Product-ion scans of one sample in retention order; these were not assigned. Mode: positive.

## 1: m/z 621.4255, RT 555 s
422.872 / 999; 608.387 / 976; 251.028 / 932; 315.015 / 932; 340.354 / 910;
604.393 / 843; 288.046 / 821; 356.837 / 821; 411.295 / 821; 619.379 / 799

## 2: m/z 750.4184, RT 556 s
709.374 / 999; 710.377 / 566; 711.375 / 346; 473.652 / 237; 437.456 / 229;
545.486 / 221; 340.835 / 212; 525.013 / 212; 485.771 / 208; 655.298 / 187

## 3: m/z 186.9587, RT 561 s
126.968 / 999; 116.972 / 652; 128.960 / 612; 116.954 / 591; 134.944 / 591;
168.076 / 550; 133.974 / 510; 174.902 / 479; 118.966 / 438; 170.092 / 438

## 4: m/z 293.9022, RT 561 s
158.927 / 999; 232.930 / 523; 186.921 / 435; 140.914 / 414; 214.908 / 290;
205.877 / 269; 226.923 / 269; 112.919 / 259; 148.913 / 259; 158.065 / 259

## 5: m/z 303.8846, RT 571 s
143.863 / 999; 263.904 / 747; 177.863 / 737; 242.894 / 636; 208.898 / 575;
102.092 / 474; 260.920 / 454; 282.831 / 434; 206.890 / 424; 187.858 / 404

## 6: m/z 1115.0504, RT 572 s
194.031 / 999; 196.032 / 705; 192.016 / 511; 421.273 / 288; 197.030 / 282;
923.483 / 276; 185.942 / 264; 755.075 / 253; 598.575 / 247; 612.617 / 194

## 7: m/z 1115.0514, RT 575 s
196.031 / 999; 194.033 / 799; 176.023 / 547; 165.004 / 494; 510.806 / 473;
629.198 / 452; 195.037 / 421; 204.031 / 421; 903.255 / 410; 679.087 / 368

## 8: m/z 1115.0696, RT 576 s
194.034 / 999; 196.030 / 324; 195.858 / 202; 950.706 / 162; 903.140 / 156;
138.041 / 137; 884.539 / 137; 1039.541 / 134; 162.988 / 131; 192.016 / 119

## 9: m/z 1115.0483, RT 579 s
194.034 / 999; 196.034 / 604; 406.487 / 295; 197.036 / 266; 250.269 / 252;
189.120 / 224; 437.365 / 214; 810.589 / 205; 199.094 / 190; 475.018 / 190

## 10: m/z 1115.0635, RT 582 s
194.031 / 999; 196.033 / 603; 199.058 / 232; 204.031 / 208; 955.536 / 188;
194.077 / 184; 193.988 / 179; 978.760 / 179; 192.016 / 175; 197.111 / 159

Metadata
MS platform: maXis
Study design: A library of known pharmacologically active compounds was pooled by plate row and analysed by LC-MS/MS to build reference spectra for a spectral library. Each run holds a pool of compounds from one library stock plate, with no biological comparison.
Extract: methanol
Dose: 10 µM
Run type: standard
Study: NIH Pharmacologically Active Library
Accession: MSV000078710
